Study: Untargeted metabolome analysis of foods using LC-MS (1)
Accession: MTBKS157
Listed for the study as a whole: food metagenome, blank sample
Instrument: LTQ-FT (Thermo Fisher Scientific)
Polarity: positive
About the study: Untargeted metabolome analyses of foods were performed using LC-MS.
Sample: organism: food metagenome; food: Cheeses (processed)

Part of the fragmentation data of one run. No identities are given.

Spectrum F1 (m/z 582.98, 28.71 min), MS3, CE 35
BEGIN PEAKS
    244.175 [79]
    300.761 [54]
    339.501 [56]
    351.693 [51]
    356.802 [63]
    365.305 [57]
    398.007 [67]
    418.476 [49]
    423.647 [61]
    433.948 [55]
    454.411 [79]
    470.082 [70]
    474.459 [53]
    483.822 [283]
    489.442 [50]
    493.471 [53]
    506.182 [98]
    506.873 [92]
    519.413 [286]
    520.424 [74]
    526.431 [190]
    535.168 [60]
    535.814 [54]
    537.691 [58]
    538.831 [55]
    540.166 [101]
    544.483 [223]
    546.299 [55]
    548.102 [61]
    550.060 [1000]
    556.329 [107]
    557.741 [123]
    562.140 [90]
    567.754 [361]
    571.356 [727]
    573.704 [1000]
END PEAKS

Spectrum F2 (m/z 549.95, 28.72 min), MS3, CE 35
BEGIN PEAKS
    226.050 [39]
    299.190 [59]
    366.457 [36]
    419.852 [49]
    433.993 [52]
    456.350 [187]
    487.406 [84]
    493.438 [264]
    495.254 [42]
    498.279 [82]
    500.155 [109]
    501.520 [106]
    505.743 [55]
    506.906 [34]
    511.702 [43]
    512.521 [60]
    513.238 [92]
    515.401 [89]
    519.419 [56]
    533.823 [35]
    534.761 [360]
    538.230 [1000]
    540.795 [601]
    542.367 [48]
END PEAKS

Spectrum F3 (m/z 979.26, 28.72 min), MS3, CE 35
BEGIN PEAKS
    364.382 [632]
    507.004 [75]
    675.360 [113]
    682.537 [79]
    744.569 [85]
    759.491 [112]
    801.780 [103]
    805.373 [110]
    815.211 [200]
    837.783 [91]
    840.912 [103]
    845.653 [82]
    853.463 [88]
    857.706 [99]
    861.810 [193]
    864.168 [149]
    865.072 [204]
    866.274 [153]
    873.423 [82]
    892.911 [168]
    901.117 [89]
    902.082 [265]
    910.701 [160]
    913.271 [156]
    921.414 [287]
    922.170 [311]
    930.098 [135]
    940.916 [96]
    948.719 [94]
    952.701 [78]
    954.697 [114]
    955.942 [119]
    961.036 [1000]
    961.749 [561]
    962.543 [205]
    970.036 [492]
END PEAKS

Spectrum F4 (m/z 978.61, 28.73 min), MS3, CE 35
BEGIN PEAKS
    330.259 [122]
    364.413 [410]
    408.222 [58]
    508.523 [64]
    688.979 [71]
    750.649 [63]
    774.715 [81]
    780.442 [55]
    781.943 [86]
    792.725 [65]
    805.400 [100]
    815.232 [230]
    821.558 [71]
    840.020 [58]
    864.594 [63]
    865.918 [60]
    872.562 [52]
    878.251 [49]
    890.859 [58]
    910.344 [58]
    911.510 [70]
    912.368 [136]
    913.404 [73]
    921.329 [54]
    922.008 [67]
    930.361 [106]
    939.615 [69]
    943.989 [65]
    952.771 [85]
    956.068 [192]
    958.658 [59]
    960.512 [142]
    961.577 [1000]
    962.220 [56]
    965.095 [294]
    969.852 [105]
END PEAKS

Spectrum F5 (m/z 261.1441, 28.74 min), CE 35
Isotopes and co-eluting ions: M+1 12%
BEGIN PEAKS
    243.100 [1000]
END PEAKS

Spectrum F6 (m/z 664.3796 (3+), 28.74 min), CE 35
BEGIN PEAKS
    583.140 [332]
    611.415 [41]
    614.734 [58]
    615.358 [34]
    620.842 [1000]
    647.212 [142]
    653.046 [111]
    653.698 [80]
    824.328 [52]
    873.846 [272]
    874.672 [60]
    875.327 [44]
    930.404 [130]
    931.149 [40]
    1937.832 [43]
END PEAKS

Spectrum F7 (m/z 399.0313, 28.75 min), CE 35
BEGIN PEAKS
    133.053 [86]
    229.036 [45]
    324.199 [60]
    345.329 [59]
    348.351 [113]
    352.858 [62]
    369.494 [59]
    373.427 [342]
    380.425 [1000]
END PEAKS

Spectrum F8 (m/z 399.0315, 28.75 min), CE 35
BEGIN PEAKS
    133.094 [51]
    229.148 [35]
    345.240 [46]
    348.466 [57]
    350.291 [48]
    369.562 [38]
    373.353 [311]
    374.204 [72]
    375.999 [47]
    380.458 [1000]
END PEAKS

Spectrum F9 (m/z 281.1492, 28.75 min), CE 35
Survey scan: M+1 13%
BEGIN PEAKS
    182.025 [1000]
    235.099 [74]
    263.034 [79]
END PEAKS

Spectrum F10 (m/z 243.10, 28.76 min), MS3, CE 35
BEGIN PEAKS
    131.992 [124]
    197.128 [1000]
    224.992 [699]
END PEAKS

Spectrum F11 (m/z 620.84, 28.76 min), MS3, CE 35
BEGIN PEAKS
    226.162 [100]
    355.290 [110]
    365.523 [79]
    436.447 [75]
    454.345 [246]
    486.995 [75]
    501.064 [89]
    519.509 [209]
    520.325 [92]
    530.430 [81]
    540.439 [99]
    544.889 [155]
    546.055 [115]
    550.071 [200]
    554.696 [73]
    562.772 [116]
    563.837 [421]
    568.186 [121]
    569.312 [93]
    572.393 [92]
    573.949 [79]
    576.935 [272]
    577.935 [363]
    582.728 [546]
    583.434 [359]
    587.811 [1000]
    588.630 [246]
    590.962 [116]
    595.973 [109]
    599.838 [133]
    605.340 [131]
    606.055 [197]
    607.153 [106]
    608.810 [630]
    609.519 [313]
    611.436 [625]
END PEAKS

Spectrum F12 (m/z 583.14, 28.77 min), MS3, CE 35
BEGIN PEAKS
    155.649 [264]
    226.098 [384]
    254.200 [237]
    356.159 [127]
    365.550 [289]
    428.794 [99]
    452.868 [221]
    454.333 [143]
    455.477 [103]
    469.734 [135]
    491.417 [185]
    497.500 [99]
    501.381 [210]
    502.994 [109]
    506.669 [428]
    519.477 [148]
    521.376 [358]
    526.592 [470]
    531.096 [342]
    534.949 [342]
    539.843 [479]
    540.743 [351]
    541.481 [203]
    543.868 [112]
    545.374 [252]
    546.275 [187]
    547.628 [177]
    549.991 [259]
    550.891 [221]
    559.828 [95]
    562.956 [255]
    567.692 [120]
    568.466 [252]
    571.477 [1000]
    573.907 [948]
    574.962 [154]
END PEAKS

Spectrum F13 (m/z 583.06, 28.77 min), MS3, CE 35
BEGIN PEAKS
    225.991 [98]
    316.571 [121]
    355.164 [128]
    357.217 [92]
    365.898 [101]
    383.465 [314]
    392.407 [112]
    423.555 [95]
    432.204 [97]
    454.535 [259]
    478.354 [122]
    497.745 [411]
    501.538 [88]
    502.618 [77]
    505.321 [105]
    507.030 [148]
    512.233 [116]
    519.397 [272]
    520.365 [440]
    524.682 [87]
    526.033 [573]
    526.948 [233]
    530.852 [212]
    538.497 [138]
    539.718 [356]
    540.602 [167]
    544.370 [501]
    545.065 [552]
    550.144 [822]
    563.057 [86]
    564.947 [110]
    566.044 [147]
    567.678 [397]
    568.475 [185]
    571.426 [1000]
    573.530 [892]
END PEAKS

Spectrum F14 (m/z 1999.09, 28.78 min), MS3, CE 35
BEGIN PEAKS
    1852.808 [55]
    1857.364 [42]
    1890.586 [45]
    1914.978 [62]
    1920.072 [678]
    1933.075 [785]
    1934.953 [83]
    1946.102 [37]
    1946.871 [55]
    1960.382 [48]
    1963.649 [67]
    1966.040 [124]
    1968.799 [62]
    1971.021 [66]
    1973.773 [118]
    1975.062 [151]
    1976.279 [58]
    1979.325 [69]
    1980.034 [116]
    1981.831 [174]
    1983.164 [53]
    1985.847 [36]
    1987.287 [54]
    1988.517 [47]
    1993.328 [136]
    1994.190 [53]
    1996.580 [1000]
END PEAKS

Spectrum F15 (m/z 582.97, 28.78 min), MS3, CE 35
BEGIN PEAKS
    225.994 [40]
    365.425 [99]
    388.293 [79]
    401.837 [32]
    437.518 [85]
    454.643 [82]
    470.137 [50]
    471.950 [46]
    479.455 [32]
    482.500 [111]
    489.590 [116]
    498.189 [76]
    501.444 [202]
    506.836 [185]
    508.103 [184]
    509.913 [52]
    516.871 [33]
    519.444 [431]
    520.638 [126]
    521.368 [124]
    526.331 [524]
    528.678 [136]
    539.811 [334]
    543.282 [37]
    543.990 [118]
    545.167 [265]
    547.342 [64]
    550.014 [586]
    556.689 [164]
    562.237 [92]
    565.161 [62]
    568.003 [266]
    571.161 [1000]
    571.831 [124]
    573.633 [601]
END PEAKS

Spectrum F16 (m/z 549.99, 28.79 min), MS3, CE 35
BEGIN PEAKS
    251.171 [82]
    253.376 [105]
    254.227 [120]
    265.963 [61]
    351.413 [128]
    365.307 [45]
    427.439 [89]
    437.213 [224]
    487.108 [307]
    487.717 [253]
    493.343 [173]
    494.518 [50]
    495.393 [45]
    497.981 [149]
    500.606 [107]
    506.190 [137]
    507.303 [220]
    512.213 [253]
    518.314 [59]
    519.742 [84]
    520.693 [32]
    524.041 [80]
    530.660 [209]
    535.037 [568]
    537.967 [1000]
    538.570 [206]
    540.687 [524]
END PEAKS

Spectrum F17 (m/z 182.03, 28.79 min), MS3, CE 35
BEGIN PEAKS
    136.047 [157]
    165.044 [1000]
END PEAKS

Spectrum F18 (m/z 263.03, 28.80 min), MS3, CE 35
BEGIN PEAKS
    114.030 [65]
    148.022 [48]
    166.922 [32]
    235.189 [1000]
    245.078 [119]
END PEAKS

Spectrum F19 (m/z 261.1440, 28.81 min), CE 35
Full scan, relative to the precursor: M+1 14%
BEGIN PEAKS
    243.110 [1000]
END PEAKS

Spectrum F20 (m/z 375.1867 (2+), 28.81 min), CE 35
BEGIN PEAKS
    225.976 [38]
    244.080 [177]
    326.212 [124]
    339.152 [79]
    340.170 [102]
    357.105 [1000]
    358.139 [42]
    366.841 [31]
    554.361 [44]
END PEAKS

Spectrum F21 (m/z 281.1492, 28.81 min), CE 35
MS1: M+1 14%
BEGIN PEAKS
    136.045 [40]
    181.989 [1000]
    235.106 [62]
    263.070 [75]
END PEAKS

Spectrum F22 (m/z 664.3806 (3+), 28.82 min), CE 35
BEGIN PEAKS
    583.095 [301]
    611.658 [42]
    614.690 [44]
    615.483 [36]
    620.855 [1000]
    647.130 [136]
    652.821 [61]
    653.452 [119]
    824.074 [33]
    873.680 [127]
    874.295 [135]
    875.241 [44]
    930.142 [60]
    930.921 [70]
    1960.485 [70]
    1979.593 [393]
    1984.412 [124]
END PEAKS

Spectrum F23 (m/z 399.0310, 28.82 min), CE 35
BEGIN PEAKS
    345.251 [93]
    348.448 [107]
    350.326 [343]
    373.333 [396]
    376.200 [111]
    380.368 [1000]
END PEAKS

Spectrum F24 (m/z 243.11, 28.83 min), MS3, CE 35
BEGIN PEAKS
    132.035 [142]
    197.034 [1000]
    225.050 [716]
END PEAKS

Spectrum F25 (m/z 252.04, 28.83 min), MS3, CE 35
BEGIN PEAKS
    228.296 [421]
    231.211 [399]
    237.587 [1000]
END PEAKS

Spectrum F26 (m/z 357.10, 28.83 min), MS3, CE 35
BEGIN PEAKS
    132.074 [265]
    226.100 [307]
    294.179 [147]
    311.141 [117]
    312.111 [35]
    321.350 [34]
    321.995 [225]
    339.124 [827]
    340.071 [1000]
END PEAKS

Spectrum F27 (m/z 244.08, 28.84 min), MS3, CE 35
BEGIN PEAKS
    216.187 [282]
    226.066 [1000]
    227.017 [67]
END PEAKS

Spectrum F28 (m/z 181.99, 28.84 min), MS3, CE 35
BEGIN PEAKS
    135.989 [179]
    164.985 [1000]
END PEAKS

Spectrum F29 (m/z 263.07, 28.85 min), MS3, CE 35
BEGIN PEAKS
    113.955 [57]
    138.794 [151]
    156.625 [106]
    190.241 [80]
    235.143 [1000]
END PEAKS

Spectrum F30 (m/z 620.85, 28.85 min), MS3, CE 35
BEGIN PEAKS
    226.160 [93]
    337.198 [80]
    351.314 [87]
    355.088 [72]
    382.385 [61]
    409.281 [83]
    455.184 [116]
    460.005 [65]
    486.786 [59]
    493.309 [82]
    501.093 [79]
    519.390 [138]
    520.849 [174]
    521.700 [71]
    542.758 [67]
    544.551 [281]
    550.529 [66]
    564.007 [503]
    570.364 [88]
    576.991 [176]
    577.764 [65]
    581.909 [72]
    582.870 [552]
    583.495 [334]
    586.982 [192]
    588.177 [969]
    591.880 [82]
    597.221 [146]
    600.287 [140]
    603.309 [97]
    604.182 [188]
    605.645 [72]
    608.972 [1000]
    611.349 [401]
    612.888 [81]
    614.492 [100]
END PEAKS

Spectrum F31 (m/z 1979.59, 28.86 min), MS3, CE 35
BEGIN PEAKS
    1846.639 [52]
    1866.996 [45]
    1886.509 [72]
    1901.730 [49]
    1911.593 [139]
    1915.876 [121]
    1927.792 [72]
    1934.123 [379]
    1938.717 [34]
    1955.764 [291]
    1962.066 [47]
    1963.500 [31]
    1966.479 [124]
    1967.282 [32]
    1974.091 [1000]
    1975.230 [63]
END PEAKS

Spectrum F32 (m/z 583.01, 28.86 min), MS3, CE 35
BEGIN PEAKS
    183.198 [90]
    198.005 [40]
    226.257 [36]
    254.190 [162]
    355.300 [200]
    356.521 [98]
    365.418 [122]
    366.143 [115]
    408.614 [78]
    436.491 [127]
    454.165 [33]
    477.814 [32]
    488.942 [95]
    491.286 [48]
    507.031 [154]
    507.744 [63]
    519.504 [153]
    521.207 [124]
    526.322 [340]
    534.460 [100]
    535.148 [408]
    538.179 [132]
    539.879 [335]
    541.988 [138]
    543.971 [107]
    546.046 [152]
    547.664 [41]
    550.068 [420]
    552.930 [78]
    562.122 [70]
    563.481 [184]
    568.039 [64]
    571.250 [800]
    571.932 [42]
    573.519 [1000]
    580.127 [47]
END PEAKS

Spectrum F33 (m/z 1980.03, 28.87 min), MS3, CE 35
BEGIN PEAKS
    1814.181 [75]
    1842.524 [94]
    1869.243 [43]
    1880.430 [259]
    1885.855 [57]
    1888.209 [108]
    1894.365 [96]
    1898.724 [42]
    1900.491 [116]
    1913.354 [41]
    1920.550 [168]
    1947.185 [58]
    1955.868 [115]
    1959.903 [48]
    1963.067 [133]
    1964.765 [1000]
    1966.552 [116]
    1968.544 [107]
    1969.247 [270]
    1970.943 [64]
    1972.527 [79]
END PEAKS

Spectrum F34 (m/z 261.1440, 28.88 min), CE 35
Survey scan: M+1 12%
BEGIN PEAKS
    243.098 [1000]
END PEAKS

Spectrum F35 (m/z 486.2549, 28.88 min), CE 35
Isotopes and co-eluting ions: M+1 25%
BEGIN PEAKS
    211.085 [93]
    225.977 [40]
    240.962 [227]
    258.141 [895]
    259.098 [582]
    276.107 [447]
    321.242 [51]
    339.229 [121]
    373.293 [1000]
    468.265 [141]
    469.274 [66]
END PEAKS

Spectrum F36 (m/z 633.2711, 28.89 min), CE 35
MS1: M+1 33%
BEGIN PEAKS
    243.044 [88]
    260.244 [94]
    356.154 [146]
    374.154 [186]
    423.256 [145]
    441.152 [184]
    451.175 [212]
    459.103 [90]
    469.155 [817]
    487.138 [1000]
    597.246 [162]
    615.215 [703]
    616.298 [34]
END PEAKS

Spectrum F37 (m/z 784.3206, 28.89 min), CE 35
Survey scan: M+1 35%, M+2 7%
BEGIN PEAKS
    617.556 [31]
    686.405 [1000]
    766.497 [35]
END PEAKS

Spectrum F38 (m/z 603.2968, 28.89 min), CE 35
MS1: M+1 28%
BEGIN PEAKS
    211.101 [40]
    228.128 [177]
    229.081 [41]
    244.271 [66]
    245.105 [122]
    246.142 [54]
    262.172 [480]
    324.042 [71]
    340.160 [127]
    342.185 [63]
    345.169 [42]
    357.153 [147]
    358.150 [419]
    375.288 [597]
    410.235 [81]
    424.994 [74]
    438.118 [396]
    439.161 [291]
    442.265 [60]
    442.966 [41]
    453.148 [289]
    454.020 [70]
    455.157 [51]
    456.198 [333]
    470.355 [449]
    471.219 [264]
    473.202 [72]
    540.181 [75]
    550.253 [66]
    557.962 [76]
    567.530 [339]
    568.317 [556]
    584.550 [139]
    585.383 [1000]
    586.237 [890]
    594.986 [69]
END PEAKS

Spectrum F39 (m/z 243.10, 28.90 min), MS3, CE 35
BEGIN PEAKS
    131.995 [139]
    197.038 [1000]
    224.966 [736]
END PEAKS

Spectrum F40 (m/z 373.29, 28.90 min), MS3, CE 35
BEGIN PEAKS
    198.226 [98]
    226.107 [1000]
    258.140 [57]
    276.130 [143]
    355.367 [84]
    356.327 [330]
END PEAKS
